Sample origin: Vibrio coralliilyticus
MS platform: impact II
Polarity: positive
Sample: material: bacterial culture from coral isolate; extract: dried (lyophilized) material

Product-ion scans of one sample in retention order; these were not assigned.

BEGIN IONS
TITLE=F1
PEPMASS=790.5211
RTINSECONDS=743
294.280 6
325.274 76
326.278 14
448.281 4
466.292 100
467.296 25
END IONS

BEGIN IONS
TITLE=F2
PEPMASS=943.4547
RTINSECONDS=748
112.075 2
313.274 8
314.278 4
315.279 2
398.089 5
412.104 21
413.107 4
440.100 10
485.120 9
486.126 3
503.131 12
638.334 3
666.327 10
667.329 5
941.460 7
943.455 100
END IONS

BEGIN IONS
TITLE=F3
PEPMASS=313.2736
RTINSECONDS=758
81.070 4
84.080 7
85.101 5
95.085 8
129.102 11
313.273 100
END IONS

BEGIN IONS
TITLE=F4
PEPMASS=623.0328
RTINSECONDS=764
125.992 12
186.963 9
245.939 7
269.938 13
274.932 7
287.947 8
289.944 22
290.928 8
291.939 10
309.953 9
311.950 8
329.958 8
331.954 32
333.949 8
349.964 7
351.959 16
352.945 8
353.958 12
373.967 7
391.973 7
393.971 38
395.967 9
413.976 29
415.973 20
455.990 24
457.984 8
475.994 30
477.991 43
540.007 73
541.010 8
558.017 25
623.032 100
END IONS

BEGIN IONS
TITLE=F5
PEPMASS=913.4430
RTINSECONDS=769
112.076 4
339.290 5
485.120 9
503.130 9
608.324 8
636.319 13
637.320 6
911.443 10
913.444 100
END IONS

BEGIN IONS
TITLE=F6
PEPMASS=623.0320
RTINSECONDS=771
125.992 17
247.932 8
248.979 8
269.939 15
287.948 15
289.943 22
290.927 16
291.939 10
311.947 12
329.958 12
331.953 30
333.949 11
351.959 21
352.941 8
353.956 13
373.965 10
393.971 48
413.978 33
415.973 31
455.986 27
457.986 11
475.995 31
477.989 56
540.006 87
541.006 10
558.017 36
623.032 100
END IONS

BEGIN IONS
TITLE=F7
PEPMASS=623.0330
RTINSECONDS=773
125.991 15
248.980 9
267.944 8
269.936 8
274.932 10
287.948 10
289.942 22
290.927 12
291.943 10
311.948 9
331.956 28
333.951 9
351.960 17
353.956 11
373.964 11
393.970 36
413.978 21
415.972 23
455.987 30
457.984 10
475.994 34
477.990 43
540.006 82
541.008 9
558.016 25
623.032 100
END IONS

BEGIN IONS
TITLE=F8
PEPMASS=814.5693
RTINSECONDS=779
308.295 5
335.269 6
339.289 65
340.292 15
462.298 5
480.308 100
481.311 25
END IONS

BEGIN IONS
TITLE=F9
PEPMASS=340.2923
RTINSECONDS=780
81.070 21
83.086 46
95.086 48
97.101 24
109.101 20
340.292 100
END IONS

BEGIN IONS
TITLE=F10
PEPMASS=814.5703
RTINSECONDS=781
155.010 4
308.295 6
335.269 5
339.289 60
340.293 12
462.297 5
480.308 100
481.312 25
END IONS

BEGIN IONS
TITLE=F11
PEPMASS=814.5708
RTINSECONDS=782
308.294 5
335.269 6
339.289 59
340.293 14
480.308 100
481.311 25
END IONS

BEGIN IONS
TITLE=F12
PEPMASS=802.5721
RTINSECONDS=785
129.103 4
155.011 4
296.298 7
327.290 78
328.295 18
335.271 7
468.308 100
469.312 22
480.306 5
END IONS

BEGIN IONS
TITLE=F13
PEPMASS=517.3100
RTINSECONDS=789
130.065 64
131.068 6
146.060 4
171.092 5
189.102 76
190.106 6
217.097 100
218.101 14
499.297 5
517.308 22
END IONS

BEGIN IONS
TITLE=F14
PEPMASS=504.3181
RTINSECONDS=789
137.046 13
144.044 14
152.056 100
153.059 4
502.287 8
END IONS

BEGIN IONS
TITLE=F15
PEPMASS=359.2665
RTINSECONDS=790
357.250 16
359.266 100
END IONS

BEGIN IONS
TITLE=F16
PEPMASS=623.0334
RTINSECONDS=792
125.992 14
244.155 16
248.979 7
267.941 8
269.937 16
274.933 8
287.947 9
289.943 20
290.928 12
291.939 12
311.948 10
329.959 7
331.953 32
333.949 10
351.959 29
353.957 13
371.968 7
373.964 11
391.973 8
393.971 42
395.966 8
413.977 23
415.973 25
455.988 34
457.982 9
475.993 32
477.990 48
480.368 17
540.006 84
541.010 11
558.018 30
621.387 11
623.032 100
END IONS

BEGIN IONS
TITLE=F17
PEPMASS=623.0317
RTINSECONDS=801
125.991 8
186.962 9
245.936 8
269.938 15
274.932 11
287.945 10
289.944 18
290.928 11
291.939 15
311.947 9
329.958 9
331.954 30
333.949 9
349.963 9
351.961 23
352.942 8
353.958 13
373.964 10
393.971 45
413.977 29
415.971 21
455.988 28
457.980 11
475.995 29
477.988 41
480.368 14
540.006 83
541.012 12
558.017 31
623.031 100
END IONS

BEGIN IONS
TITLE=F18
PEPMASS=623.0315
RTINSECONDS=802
125.991 14
186.962 7
245.937 8
267.943 8
269.937 17
274.932 8
287.948 13
289.943 21
290.926 14
291.939 12
311.947 9
329.958 13
331.956 28
333.949 11
351.960 16
352.942 8
353.957 11
373.963 11
393.970 55
395.965 7
413.977 27
415.974 26
455.988 34
457.984 11
475.993 35
477.990 51
540.007 84
541.009 11
558.017 28
623.033 100
END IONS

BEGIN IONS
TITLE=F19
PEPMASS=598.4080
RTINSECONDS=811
298.275 9
299.278 8
301.141 100
302.144 17
320.256 57
321.260 9
END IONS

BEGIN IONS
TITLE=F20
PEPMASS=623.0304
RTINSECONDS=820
125.991 15
186.964 7
206.969 5
245.937 6
248.918 6
267.941 7
269.937 15
274.932 8
287.948 8
289.944 20
290.927 14
291.939 9
309.953 8
311.948 10
329.959 10
331.954 27
333.952 8
349.963 7
351.960 20
353.955 13
373.964 9
391.977 7
393.970 42
395.966 7
413.977 25
415.974 19
455.988 27
457.984 13
475.994 31
477.990 41
540.006 89
541.009 11
558.017 38
623.031 100
END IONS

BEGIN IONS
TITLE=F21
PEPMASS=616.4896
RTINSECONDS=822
319.224 100
320.228 19
320.255 20
END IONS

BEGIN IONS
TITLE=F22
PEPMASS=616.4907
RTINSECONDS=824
319.224 100
320.228 19
320.255 19
END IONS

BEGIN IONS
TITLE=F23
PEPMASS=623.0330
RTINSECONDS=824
125.991 11
269.937 10
271.058 9
274.933 7
289.943 15
290.927 8
311.949 7
329.960 9
331.954 18
351.959 17
373.963 6
393.970 35
413.977 21
415.972 16
455.986 29
457.981 8
475.995 21
477.989 43
540.006 67
541.010 9
558.015 23
623.031 100
END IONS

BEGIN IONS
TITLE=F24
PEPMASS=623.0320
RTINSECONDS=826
125.991 8
204.974 6
269.936 9
271.057 14
287.946 8
289.944 14
290.928 9
291.941 10
311.948 9
329.958 7
331.953 24
351.961 18
353.956 10
371.968 7
393.970 42
413.976 19
415.973 22
450.096 9
455.988 27
457.983 6
475.993 27
477.988 37
540.005 75
541.010 10
558.017 25
623.031 100
END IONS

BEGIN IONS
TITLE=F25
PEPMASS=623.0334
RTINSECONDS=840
125.992 10
186.963 5
267.942 7
269.938 13
274.932 6
287.949 8
289.943 18
290.928 7
291.940 7
309.953 7
311.947 8
329.959 9
331.955 22
333.947 6
351.961 15
353.956 8
373.964 10
393.971 37
395.968 7
413.978 27
415.973 17
455.988 27
457.984 9
475.995 27
477.991 40
540.006 65
541.008 7
558.017 23
623.031 100
END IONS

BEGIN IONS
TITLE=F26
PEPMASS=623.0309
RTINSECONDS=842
125.992 9
267.941 6
269.937 11
274.932 7
287.946 6
289.943 13
290.928 12
291.939 6
309.951 6
311.945 9
329.960 8
331.954 20
333.950 8
349.964 7
351.959 17
352.945 5
353.956 8
373.964 6
391.972 5
393.970 36
395.968 7
413.977 20
415.972 20
455.986 27
457.983 10
475.993 31
477.990 41
540.005 70
541.010 7
558.016 29
623.031 100
END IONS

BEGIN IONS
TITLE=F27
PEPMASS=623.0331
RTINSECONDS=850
125.991 12
168.002 5
186.962 6
248.980 8
267.942 6
269.937 11
274.932 6
287.948 8
289.943 19
290.928 8
291.936 10
309.952 7
311.947 9
329.957 8
331.954 27
333.950 8
349.965 6
351.960 16
352.945 9
353.954 9
371.969 5
373.964 10
391.977 5
393.972 36
395.966 9
413.977 28
415.973 20
455.986 27
457.985 8
475.994 31
477.990 42
540.006 81
541.008 9
558.017 24
623.032 100
END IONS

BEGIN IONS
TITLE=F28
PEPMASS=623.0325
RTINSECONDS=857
125.992 14
186.963 7
204.974 6
245.938 5
248.981 6
267.940 6
269.936 13
287.947 10
289.942 16
290.926 11
291.941 9
292.922 6
309.952 6
311.947 11
329.957 10
331.953 29
333.949 9
349.964 6
351.961 20
352.946 7
353.956 11
373.965 11
391.976 7
393.971 41
395.967 7
413.977 26
415.973 20
455.987 27
457.984 11
475.993 30
477.989 49
540.006 85
541.007 9
558.015 30
623.031 100
END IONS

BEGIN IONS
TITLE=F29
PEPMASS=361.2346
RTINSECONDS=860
359.267 4
361.235 100
END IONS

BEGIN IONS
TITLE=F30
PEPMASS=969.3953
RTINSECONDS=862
367.136 6
453.171 5
539.208 5
969.393 100
END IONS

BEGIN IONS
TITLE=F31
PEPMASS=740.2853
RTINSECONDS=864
115.087 5
131.017 5
132.977 10
157.042 10
214.132 6
227.182 10
257.097 9
259.155 10
740.287 100
END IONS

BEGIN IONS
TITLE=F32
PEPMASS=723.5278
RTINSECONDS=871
129.102 9
345.290 5
361.236 9
363.301 34
385.283 100
386.286 20
END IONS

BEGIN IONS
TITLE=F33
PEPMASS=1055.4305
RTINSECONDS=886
155.069 3
1055.429 100
END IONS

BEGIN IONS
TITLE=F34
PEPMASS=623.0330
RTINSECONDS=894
125.991 11
168.003 5
186.963 5
229.921 7
267.942 7
269.937 13
274.933 8
287.949 9
288.932 5
289.944 15
290.928 12
291.939 9
292.924 7
309.951 6
311.947 8
329.959 7
331.953 27
333.949 9
349.964 8
351.962 20
352.945 8
353.954 9
371.970 5
373.964 7
393.971 48
395.966 9
413.978 27
415.973 28
455.987 30
457.983 8
475.992 32
477.989 41
540.007 80
541.011 9
558.016 29
623.031 100
END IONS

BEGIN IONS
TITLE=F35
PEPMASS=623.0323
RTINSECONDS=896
125.991 12
186.964 5
229.920 5
245.936 7
248.981 5
267.941 7
268.987 5
269.937 12
274.932 7
287.947 8
289.944 14
290.927 10
291.939 9
292.923 6
309.953 7
311.948 8
329.958 10
331.954 30
333.951 10
351.959 19
352.943 9
353.956 10
371.970 6
373.966 7
393.971 44
395.968 8
413.977 30
415.974 20
455.989 31
457.983 8
475.994 27
477.990 39
540.006 73
541.008 10
558.015 29
623.031 100
END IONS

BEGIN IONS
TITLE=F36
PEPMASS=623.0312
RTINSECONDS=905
125.991 15
186.963 6
227.927 6
245.937 8
248.916 5
267.942 6
269.936 11
274.933 7
287.947 10
289.942 17
290.927 12
291.939 12
292.923 6
309.952 7
311.948 8
329.959 10
331.954 28
333.951 10
349.964 7
351.960 19
352.944 6
353.957 9
354.939 7
373.964 9
391.975 8
393.970 43
395.967 7
413.977 32
415.972 26
455.988 28
457.985 8
475.994 35
477.989 43
540.006 76
558.017 24
623.031 100
END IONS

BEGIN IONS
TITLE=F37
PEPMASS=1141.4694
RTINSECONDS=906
155.070 2
1138.519 1
1141.464 100
END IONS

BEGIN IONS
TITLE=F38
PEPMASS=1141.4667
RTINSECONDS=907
69.033 1
155.071 3
241.105 1
1141.466 100
END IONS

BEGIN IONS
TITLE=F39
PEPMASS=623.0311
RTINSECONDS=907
125.991 12
248.979 6
267.942 5
269.937 9
274.933 6
287.948 8
289.942 14
290.929 9
291.940 10
292.922 6
311.946 6
329.960 8
331.954 28
333.950 8
351.962 16
353.957 10
373.964 9
393.970 38
395.970 7
413.977 24
415.972 22
455.988 28
457.981 8
475.994 33
477.991 39
540.006 70
541.008 9
558.017 21
623.030 100
END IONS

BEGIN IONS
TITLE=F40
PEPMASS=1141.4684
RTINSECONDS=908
155.069 3
1141.466 100
END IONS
